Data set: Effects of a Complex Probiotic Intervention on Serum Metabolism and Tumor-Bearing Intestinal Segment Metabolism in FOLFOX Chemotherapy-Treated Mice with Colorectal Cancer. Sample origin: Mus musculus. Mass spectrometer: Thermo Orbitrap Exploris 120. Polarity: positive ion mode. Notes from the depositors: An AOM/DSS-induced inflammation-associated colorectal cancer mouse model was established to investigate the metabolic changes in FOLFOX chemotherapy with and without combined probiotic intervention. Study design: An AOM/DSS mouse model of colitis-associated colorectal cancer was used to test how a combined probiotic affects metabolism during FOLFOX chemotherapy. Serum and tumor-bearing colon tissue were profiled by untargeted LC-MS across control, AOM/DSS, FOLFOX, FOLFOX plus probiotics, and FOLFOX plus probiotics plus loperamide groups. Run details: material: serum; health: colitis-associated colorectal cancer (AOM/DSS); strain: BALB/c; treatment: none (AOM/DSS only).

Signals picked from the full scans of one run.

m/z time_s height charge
315.161 25 2.6e6 -
523.317 25 1.7e6 -
317.211 25 1.6e6 -
741.529 25 1.4e6 -
284.207 25 1.2e6 -
742.538 25 1.2e6 -
114.091 25 1.1e6 -
174.069 25 1.1e6 -
125.071 25 8.2e5 -
327.124 25 6.4e5 -
129.102 25 5.6e5 -
156.068 25 4.8e5 -
155.118 25 4.2e5 -
332.139 25 3.8e5 -
345.135 25 3.6e5 -
176.070 25 2.8e5 -
496.421 25 2.2e5 -
231.120 25 2.2e6 -
359.151 25 1.7e6 -
165.112 25 1.7e6 -
295.227 25 1.6e6 -
277.216 25 1.4e6 -
627.536 25 1.3e6 1
254.196 25 1.0e6 -
174.149 25 7.3e5 -
885.550 25 5.3e5 -
900.560 25 3.9e5 -
185.071 25 3.6e5 -
92.037 25 2.4e5 -
102.128 26 3.2e6 -
233.092 26 1.6e6 -
359.219 26 1.6e6 -
99.092 26 1.3e6 -
253.165 26 1.1e6 -
325.145 26 8.3e5 -
874.543 26 5.4e5 -
347.150 26 4.5e5 -
907.530 26 4.2e5 -
923.504 26 3.2e5 -
375.145 26 2.7e5 -
354.264 27 2.4e6 -
792.552 27 1.9e6 1
207.076 27 1.3e6 -
768.553 27 1.2e6 -
794.566 27 9.6e5 -
382.295 27 9.6e5 -
430.280 27 8.3e5 -
801.677 27 4.3e5 -
84.081 27 3.8e5 -
682.562 27 3.2e6 -
722.555 27 2.8e6 -
281.175 27 2.5e6 -
785.654 27 1.9e6 1
233.079 27 1.6e6 -
212.149 27 1.2e6 -
732.612 27 1.1e6 1
990.704 27 1.1e6 1
133.086 27 8.8e5 -
466.176 27 7.4e5 -
145.076 27 7.3e5 -
263.164 27 6.9e5 -
423.178 27 6.0e5 -
177.112 27 4.1e5 -
748.581 27 2.7e5 -
805.626 28 2.1e6 -
799.670 28 1.7e6 -
89.060 28 1.6e6 -
744.554 28 1.4e6 -
170.071 28 1.1e6 -
689.560 28 1.1e6 1
173.078 28 1.1e6 -
806.615 28 9.8e5 -
168.123 28 8.4e5 -
78.175 28 7.2e5 -
126.074 28 6.6e5 -
193.122 28 5.4e5 -
118.086 28 4.7e5 -
801.683 28 4.3e5 -
275.125 28 4.2e5 -
78.287 28 3.0e5 -
262.238 29 2.7e6 -
299.149 29 2.7e6 -
239.149 29 2.6e6 -
321.131 29 2.2e6 -
344.207 29 1.9e6 -
337.105 29 1.5e6 -
331.156 29 1.2e6 -
165.076 29 1.2e6 -
178.090 29 8.3e5 -
135.080 29 7.4e5 -
256.176 29 7.1e5 -
306.264 29 6.2e5 -
316.176 29 6.1e5 -
261.131 29 5.5e5 -
835.664 29 5.0e5 1
581.240 29 4.8e5 -
444.311 29 4.7e5 -
759.644 29 3.9e5 -
717.592 29 3.0e5 -
786.678 29 2.6e5 -
90.186 29 2.5e5 -
731.608 29 2.4e6 -
283.175 29 1.7e6 -
300.202 29 1.5e6 -
90.067 29 1.5e6 -
398.290 29 1.3e6 -
337.235 29 1.2e6 -
280.264 29 1.1e6 -
279.232 29 1.0e6 -
702.564 29 7.8e5 -
730.580 29 6.7e5 -
370.259 29 5.2e5 -
297.243 29 4.6e5 -
451.165 29 4.5e5 -
575.467 29 3.4e5 -
714.552 29 3.2e5 -
851.637 29 2.8e5 -
426.358 29 2.4e5 -
592.494 29 2.1e5 -
120.066 29 2.1e5 -
254.175 29 1.5e5 -
812.672 30 3.3e6 -
87.401 30 3.2e6 -
86.953 30 1.4e6 -
494.406 30 1.2e6 -
185.128 30 1.1e6 -
298.274 30 1.1e6 -
800.668 30 1.0e6 -
335.221 30 6.9e5 -
235.108 30 6.0e5 -
104.071 30 2.3e5 -
174.128 30 1.7e5 -
316.042 30 1.5e5 -
327.201 31 1.5e6 -
130.086 31 1.3e6 -
90.410 31 5.5e5 -
140.118 31 3.7e5 -
90.521 31 2.7e5 -
822.597 31 2.6e5 -
718.580 31 1.3e6 1
108.056 31 1.1e6 -
188.967 31 8.2e5 -
371.228 31 8.2e5 -
140.002 31 6.8e5 -
538.431 31 6.5e5 -
793.556 31 6.4e5 -
757.626 31 6.0e5 -
577.483 31 4.5e5 -
559.472 31 4.4e5 -
758.661 31 4.2e5 -
135.044 31 4.1e5 -
561.488 31 4.0e5 -
231.014 31 3.7e5 -
760.676 31 2.5e5 -
84.044 31 2.3e5 -
579.498 31 2.2e5 -
716.567 32 2.5e6 1
344.189 32 1.1e6 -
251.128 32 8.5e5 -
116.071 32 6.7e5 -
786.526 32 6.4e5 1
177.066 32 5.6e5 -
684.203 32 3.6e5 -
760.493 32 3.4e5 -
249.025 32 3.3e5 -
726.544 32 3.2e5 -
675.544 32 2.2e5 -
628.500 32 2.1e5 -
920.587 32 1.9e5 -
902.699 33 3.1e6 1
86.060 33 2.7e6 -
153.066 33 2.5e6 -
900.684 33 2.2e6 1
84.510 33 2.1e6 -
84.397 33 1.8e6 -
111.055 33 1.5e6 -
386.254 33 6.0e5 -
742.537 33 5.6e5 -
158.012 33 4.0e5 -
181.028 33 3.9e5 -
787.509 33 3.3e5 -
307.108 33 2.6e5 -
844.620 33 3.3e6 -
89.618 33 3.1e6 -
878.570 33 3.1e6 -
804.629 33 2.9e6 -
92.845 33 2.8e6 -
85.076 33 1.8e6 -
90.957 33 1.8e6 -
840.588 33 9.8e5 1
127.086 33 5.2e5 -
866.662 34 3.1e6 1
520.333 34 2.4e6 -
88.290 34 2.3e6 -
87.842 34 1.5e6 -
802.576 34 1.2e6 -
88.401 34 1.2e6 -
85.175 35 3.0e6 -
764.559 35 1.9e6 1
92.286 35 1.7e6 -
